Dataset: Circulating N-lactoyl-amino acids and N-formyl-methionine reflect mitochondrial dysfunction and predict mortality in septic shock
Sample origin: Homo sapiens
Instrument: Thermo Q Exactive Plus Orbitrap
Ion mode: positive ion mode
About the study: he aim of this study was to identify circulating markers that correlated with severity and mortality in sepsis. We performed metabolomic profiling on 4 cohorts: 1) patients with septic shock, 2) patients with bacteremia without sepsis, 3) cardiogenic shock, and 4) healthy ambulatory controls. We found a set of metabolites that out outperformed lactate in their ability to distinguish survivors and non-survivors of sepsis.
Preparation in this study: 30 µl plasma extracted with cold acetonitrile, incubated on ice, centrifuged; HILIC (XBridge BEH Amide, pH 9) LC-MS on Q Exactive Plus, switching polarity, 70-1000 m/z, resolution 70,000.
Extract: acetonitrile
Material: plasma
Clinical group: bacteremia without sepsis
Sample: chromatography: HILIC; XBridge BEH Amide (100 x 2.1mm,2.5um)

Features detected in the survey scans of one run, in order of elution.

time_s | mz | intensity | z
374 | 80.769 | 1.9e5 | -
374 | 156.042 | 1.7e5 | -
375 | 867.482 | 9.3e5 | 2
375 | 660.964 | 9.2e5 | -
375 | 633.454 | 8.9e5 | -
375 | 797.459 | 8.0e5 | -
375 | 679.515 | 7.2e5 | -
375 | 228.992 | 7.1e5 | -
375 | 855.502 | 6.9e5 | -
375 | 622.977 | 6.6e5 | -
375 | 891.445 | 6.5e5 | -
375 | 742.967 | 6.2e5 | -
375 | 761.518 | 6.1e5 | -
375 | 727.437 | 5.8e5 | 2
375 | 563.431 | 4.9e5 | -
375 | 555.000 | 3.9e5 | -
375 | 212.972 | 3.2e5 | -
375 | 824.970 | 3.0e5 | -
375 | 354.009 | 2.8e5 | -
375 | 308.990 | 2.7e5 | -
375 | 554.942 | 2.4e5 | -
375 | 745.624 | 2.4e5 | -
375 | 72.220 | 2.1e5 | -
375 | 128.962 | 1.7e5 | -
375 | 75.556 | 1.6e5 | -
375 | 80.948 | 1.3e5 | -
376 | 624.930 | 5.7e5 | -
376 | 791.898 | 4.4e5 | -
376 | 105.000 | 4.4e5 | -
376 | 187.083 | 2.9e5 | -
376 | 169.980 | 2.9e5 | -
376 | 129.003 | 1.9e5 | -
377 | 438.916 | 9.5e5 | -
377 | 422.885 | 8.4e5 | -
377 | 356.913 | 8.0e5 | -
377 | 296.918 | 6.4e5 | -
377 | 400.903 | 5.8e5 | -
377 | 482.906 | 5.7e5 | -
377 | 564.909 | 4.2e5 | -
377 | 462.903 | 2.2e5 | -
378 | 140.068 | 6.2e5 | -
378 | 545.019 | 5.7e5 | -
378 | 627.023 | 2.7e5 | -
378 | 585.012 | 2.3e5 | -
378 | 78.956 | 2.1e5 | -
378 | 371.000 | 2.0e5 | -
378 | 546.998 | 1.7e5 | -
378 | 486.865 | 1.5e5 | -
378 | 177.025 | 1.3e5 | -
378 | 214.057 | 1.2e5 | -
379 | 441.034 | 8.5e5 | 1
379 | 198.085 | 7.3e5 | -
379 | 155.043 | 7.3e5 | -
379 | 503.009 | 5.9e5 | -
379 | 244.079 | 3.3e5 | -
379 | 152.032 | 2.9e5 | -
379 | 466.993 | 2.1e5 | -
379 | 823.020 | 1.9e5 | -
379 | 526.970 | 1.8e5 | -
379 | 185.032 | 1.7e5 | -
379 | 156.070 | 1.4e5 | -
379 | 231.066 | 1.3e5 | -
379 | 162.076 | 1.2e5 | -
379 | 261.145 | 1.1e5 | -
379 | 225.085 | 1.1e5 | -
379 | 505.007 | 8.7e4 | -
379 | 738.925 | 8.3e4 | -
379 | 247.004 | 7.8e4 | -
379 | 265.116 | 6.9e4 | -
379 | 372.995 | 6.8e4 | -
379 | 153.159 | 6.1e4 | -
381 | 717.055 | 7.6e5 | 1
381 | 739.037 | 6.6e5 | 1
381 | 159.113 | 3.3e5 | -
381 | 353.023 | 3.1e5 | -
381 | 159.077 | 3.0e5 | -
381 | 288.119 | 2.7e5 | -
381 | 375.005 | 2.7e5 | -
381 | 176.103 | 2.6e5 | -
381 | 165.051 | 2.6e5 | -
381 | 129.066 | 2.5e5 | -
381 | 779.029 | 2.5e5 | -
381 | 203.103 | 1.9e5 | -
381 | 109.060 | 1.8e5 | -
381 | 263.056 | 1.7e5 | -
381 | 187.071 | 1.7e5 | -
381 | 261.077 | 1.5e5 | -
381 | 102.055 | 1.4e5 | -
381 | 845.000 | 1.4e5 | -
381 | 289.072 | 1.4e5 | -
381 | 78.765 | 1.3e5 | -
381 | 367.991 | 1.2e5 | -
381 | 229.050 | 1.1e5 | -
381 | 285.069 | 1.1e5 | -
381 | 143.154 | 7.0e4 | -
381 | 179.056 | 6.5e4 | -
381 | 171.090 | 6.0e4 | -
381 | 187.144 | 5.3e4 | -
382 | 157.074 | 2.5e5 | -
382 | 81.045 | 1.0e5 | -
382 | 386.124 | 9.5e4 | -
382 | 676.923 | 9.3e4 | -
382 | 375.139 | 7.8e4 | -
382 | 501.199 | 6.9e4 | -
382 | 194.079 | 5.2e4 | -
382 | 111.068 | 3.9e4 | -
382 | 302.103 | 3.5e4 | -
383 | 457.161 | 5.5e4 | -
384 | 263.124 | 5.1e5 | 1
384 | 340.882 | 4.5e5 | -
384 | 380.875 | 1.8e5 | -
384 | 128.950 | 1.7e5 | -
384 | 95.060 | 1.4e5 | -
384 | 570.847 | 8.5e4 | -
384 | 486.839 | 7.6e4 | -
384 | 528.850 | 6.6e4 | -
384 | 530.829 | 4.8e4 | -
384 | 676.812 | 4.1e4 | -
384 | 358.919 | 4.0e4 | -
384 | 488.706 | 3.8e4 | -
384 | 129.139 | 3.8e4 | -
384 | 504.888 | 3.7e4 | -
385 | 171.169 | 7.0e5 | -
385 | 257.075 | 5.9e5 | 1
385 | 162.113 | 5.8e5 | -
385 | 279.057 | 2.8e5 | -
385 | 301.039 | 1.5e5 | -
385 | 279.045 | 6.4e4 | -
385 | 654.830 | 5.2e4 | -
385 | 592.829 | 5.2e4 | -
385 | 97.076 | 4.5e4 | -
385 | 716.830 | 4.3e4 | -
385 | 145.134 | 4.2e4 | -
385 | 363.013 | 3.8e4 | -
387 | 257.062 | 1.6e5 | -
387 | 323.020 | 7.7e4 | -
387 | 532.215 | 4.0e4 | -
387 | 309.986 | 3.6e4 | -
388 | 371.187 | 2.1e5 | -
388 | 337.153 | 1.6e5 | -
388 | 399.128 | 1.4e5 | -
388 | 191.066 | 1.0e5 | -
388 | 250.892 | 8.7e4 | -
388 | 288.004 | 8.0e4 | -
388 | 349.111 | 6.5e4 | -
388 | 315.053 | 5.2e4 | -
388 | 89.042 | 4.5e4 | -
388 | 151.070 | 3.9e4 | -
388 | 290.884 | 3.9e4 | -
388 | 275.072 | 3.6e4 | -
388 | 213.048 | 3.5e4 | -
389 | 430.162 | 1.2e5 | -
389 | 108.056 | 9.7e4 | -
389 | 175.119 | 5.9e4 | -
389 | 129.102 | 3.3e4 | -
390 | 346.020 | 6.7e5 | 1
390 | 84.045 | 4.2e5 | 1
390 | 132.077 | 3.1e5 | -
390 | 359.125 | 2.3e5 | -
390 | 368.003 | 2.1e5 | -
390 | 145.097 | 2.1e5 | -
390 | 392.116 | 1.9e5 | -
390 | 365.203 | 1.4e5 | -
390 | 371.223 | 1.0e5 | -
390 | 375.099 | 5.1e4 | -
391 | 204.913 | 3.8e5 | -
391 | 298.101 | 1.7e5 | -
391 | 270.885 | 1.6e5 | -
391 | 500.962 | 7.7e4 | -
391 | 135.096 | 7.2e4 | -
391 | 328.927 | 6.0e4 | -
391 | 172.097 | 4.6e4 | -
391 | 122.071 | 4.5e4 | -
391 | 199.181 | 4.4e4 | -
391 | 285.120 | 3.9e4 | -
393 | 298.053 | 7.8e5 | 1
393 | 284.870 | 5.9e5 | -
393 | 189.087 | 5.8e5 | -
393 | 183.965 | 4.6e5 | -
393 | 435.017 | 3.8e5 | 1
393 | 364.171 | 3.7e5 | 1
393 | 286.104 | 3.0e5 | -
393 | 456.999 | 2.9e5 | 1
393 | 114.066 | 2.6e5 | -
393 | 413.035 | 2.2e5 | -
393 | 264.884 | 2.1e5 | -
393 | 144.934 | 2.0e5 | -
393 | 236.090 | 1.8e5 | -
393 | 70.065 | 1.5e5 | -
393 | 106.050 | 1.1e5 | -
393 | 136.062 | 1.0e5 | -
393 | 478.980 | 9.9e4 | -
393 | 123.055 | 9.6e4 | -
393 | 166.916 | 8.7e4 | -
393 | 146.045 | 8.5e4 | -
393 | 213.087 | 8.4e4 | -
393 | 238.092 | 7.9e4 | -
393 | 554.966 | 7.7e4 | -
393 | 243.134 | 7.4e4 | -
393 | 576.948 | 6.8e4 | -
393 | 100.076 | 6.8e4 | -
393 | 149.056 | 5.9e4 | -
393 | 130.159 | 5.6e4 | -
393 | 76.039 | 5.3e4 | -
393 | 311.124 | 5.3e4 | -
393 | 696.897 | 5.1e4 | -
393 | 408.180 | 4.7e4 | -
393 | 217.107 | 4.7e4 | -
393 | 228.232 | 4.5e4 | -
393 | 78.046 | 3.6e4 | -
393 | 190.108 | 3.6e4 | -
393 | 310.132 | 3.4e4 | -
393 | 111.092 | 3.3e4 | -
393 | 186.107 | 3.3e4 | -
393 | 106.069 | 3.2e4 | -
394 | 191.103 | 9.4e5 | 1
394 | 132.066 | 9.3e5 | -
394 | 382.837 | 8.2e5 | -
394 | 137.983 | 5.1e5 | -
394 | 205.082 | 3.7e5 | -
394 | 205.119 | 3.3e5 | 1
394 | 263.088 | 3.2e5 | 1
394 | 502.787 | 2.9e5 | -
394 | 257.933 | 2.8e5 | -
394 | 404.819 | 2.8e5 | -
394 | 240.906 | 2.4e5 | -
394 | 133.028 | 2.4e5 | -
394 | 194.118 | 2.3e5 | -
394 | 134.045 | 2.2e5 | -
394 | 148.061 | 2.0e5 | -
394 | 278.862 | 1.7e5 | -
394 | 363.224 | 1.7e5 | -
394 | 217.082 | 1.6e5 | -
394 | 622.736 | 1.6e5 | -
394 | 524.769 | 1.5e5 | -
394 | 131.053 | 1.5e5 | -
394 | 158.913 | 1.5e5 | -
394 | 86.060 | 1.4e5 | -
394 | 133.061 | 1.3e5 | -
394 | 231.098 | 1.2e5 | -
394 | 204.123 | 1.1e5 | -
394 | 192.050 | 1.1e5 | -
394 | 348.071 | 1.1e5 | -
394 | 384.832 | 1.0e5 | -
394 | 182.116 | 1.0e5 | -
394 | 375.187 | 9.5e4 | -
394 | 398.811 | 9.0e4 | -
394 | 128.071 | 8.6e4 | -
394 | 214.032 | 8.6e4 | -
394 | 171.076 | 8.0e4 | -
394 | 89.035 | 7.5e4 | -
394 | 644.717 | 6.4e4 | -
394 | 250.988 | 6.3e4 | -
394 | 90.055 | 6.3e4 | -
394 | 135.081 | 5.9e4 | -
394 | 134.118 | 5.6e4 | -
394 | 152.071 | 5.2e4 | -
394 | 194.103 | 5.1e4 | -
394 | 100.039 | 5.0e4 | -
394 | 144.066 | 4.9e4 | -
394 | 314.147 | 4.6e4 | -
394 | 148.074 | 4.6e4 | -
394 | 420.793 | 4.4e4 | -
394 | 72.045 | 4.4e4 | -
394 | 188.092 | 4.3e4 | -
394 | 87.046 | 4.1e4 | -
394 | 204.098 | 3.4e4 | -
394 | 115.095 | 3.3e4 | -
395 | 143.118 | 9.3e5 | 1
395 | 407.214 | 3.9e5 | -
395 | 306.852 | 3.2e5 | -
395 | 144.982 | 1.6e5 | -
395 | 180.895 | 1.6e5 | -
395 | 230.116 | 1.3e5 | -
395 | 261.108 | 1.1e5 | -
395 | 314.096 | 1.0e5 | -
395 | 115.050 | 7.7e4 | -
395 | 300.844 | 7.0e4 | -
395 | 322.826 | 4.5e4 | -
395 | 127.087 | 3.8e4 | -
396 | 180.088 | 9.5e5 | -
396 | 246.924 | 2.7e5 | -
396 | 286.916 | 1.2e5 | -
396 | 97.040 | 9.2e4 | -
396 | 388.855 | 7.3e4 | -
396 | 172.072 | 5.6e4 | -
396 | 119.086 | 5.4e4 | -
398 | 122.081 | 9.4e5 | -
398 | 178.059 | 8.7e5 | -
398 | 75.055 | 3.9e5 | -
398 | 144.928 | 2.6e5 | -
398 | 168.946 | 2.5e5 | -
398 | 118.123 | 2.5e5 | -
398 | 234.918 | 2.4e5 | -
398 | 100.112 | 1.9e5 | -
398 | 262.898 | 6.1e4 | -
399 | 286.140 | 5.4e5 | -
399 | 74.097 | 3.4e5 | -
399 | 351.159 | 3.3e5 | -
399 | 204.111 | 3.1e5 | -
399 | 124.087 | 2.9e5 | -
399 | 318.130 | 1.6e5 | -
399 | 136.022 | 1.5e5 | -
399 | 224.095 | 8.5e4 | -
399 | 248.161 | 8.4e4 | -
399 | 98.071 | 7.3e4 | -
399 | 132.102 | 5.9e4 | -
399 | 130.086 | 5.8e4 | -
399 | 182.081 | 4.2e4 | -
399 | 115.087 | 3.5e4 | -
400 | 143.082 | 8.4e5 | -
400 | 127.050 | 1.8e5 | -
401 | 349.017 | 4.7e5 | -
401 | 73.398 | 2.8e5 | -
401 | 124.037 | 2.0e5 | -
401 | 158.092 | 1.7e5 | -
402 | 627.128 | 7.7e5 | -
402 | 339.036 | 7.4e5 | -
402 | 290.381 | 5.6e5 | -
402 | 429.012 | 5.0e5 | -
402 | 146.044 | 4.6e5 | -
402 | 176.055 | 4.3e5 | -
402 | 292.762 | 3.3e5 | -
402 | 73.524 | 3.1e5 | -
402 | 101.047 | 2.5e5 | -
402 | 101.071 | 2.1e5 | -
402 | 75.946 | 2.0e5 | -
402 | 99.092 | 1.4e5 | -
404 | 661.583 | 9.0e5 | -
404 | 390.082 | 7.6e5 | -
404 | 507.056 | 6.4e5 | -
404 | 328.082 | 5.0e5 | -
404 | 77.800 | 4.9e5 | -
404 | 82.759 | 4.9e5 | -
404 | 676.048 | 3.2e5 | -
404 | 83.060 | 2.9e5 | -
404 | 74.060 | 2.5e5 | -
404 | 140.002 | 2.4e5 | -
404 | 77.799 | 2.2e5 | -
404 | 217.082 | 2.2e5 | -
404 | 125.986 | 2.2e5 | -
404 | 102.052 | 2.2e5 | -
404 | 203.103 | 2.0e5 | -
404 | 85.076 | 1.9e5 | -
405 | 683.064 | 3.6e5 | -
405 | 376.064 | 3.3e5 | -
405 | 113.071 | 1.6e5 | -
406 | 307.114 | 6.2e5 | -
406 | 429.023 | 4.6e5 | -
406 | 369.001 | 2.8e5 | -
407 | 78.768 | 2.9e5 | -
407 | 104.992 | 1.9e5 | -
408 | 162.113 | 3.0e5 | -
408 | 393.057 | 2.9e5 | -
408 | 646.121 | 2.4e5 | -
408 | 337.124 | 1.6e5 | -
408 | 250.111 | 9.3e4 | -
408 | 204.123 | 8.8e4 | -
408 | 684.068 | 8.8e4 | -
408 | 230.122 | 8.2e4 | -
408 | 119.086 | 7.3e4 | -
409 | 407.214 | 3.6e5 | -
409 | 317.056 | 3.1e5 | -
409 | 337.142 | 2.7e5 | -
409 | 346.020 | 2.2e5 | -
409 | 351.013 | 1.4e5 | -
409 | 975.154 | 1.4e5 | 1
409 | 364.142 | 9.7e4 | -
409 | 317.065 | 9.3e4 | -
409 | 705.046 | 9.1e4 | -
409 | 146.081 | 6.4e4 | -
409 | 263.124 | 5.3e4 | -
410 | 122.081 | 5.0e5 | -
410 | 80.050 | 3.9e5 | -
410 | 101.017 | 2.8e5 | -
410 | 363.224 | 2.3e5 | -
410 | 315.116 | 1.9e5 | -
410 | 302.020 | 1.0e5 | -
410 | 159.113 | 7.5e4 | -
410 | 172.172 | 4.4e4 | -
412 | 293.149 | 7.6e4 | -
412 | 363.036 | 6.1e4 | -
412 | 959.189 | 5.9e4 | -
412 | 135.096 | 5.4e4 | -
412 | 310.132 | 5.0e4 | -
412 | 278.106 | 4.4e4 | -
412 | 108.056 | 3.4e4 | -
413 | 282.058 | 7.6e5 | 1
413 | 129.066 | 7.1e5 | -
413 | 102.055 | 6.2e5 | -
413 | 473.149 | 5.7e5 | 1
413 | 451.167 | 5.5e5 | 1
413 | 451.203 | 5.2e5 | 1
413 | 74.096 | 3.7e5 | -
413 | 323.181 | 2.8e5 | -
413 | 329.201 | 2.4e5 | -
413 | 629.153 | 1.9e5 | -
413 | 114.055 | 1.7e5 | -
413 | 157.061 | 1.1e5 | -
413 | 408.180 | 1.1e5 | -
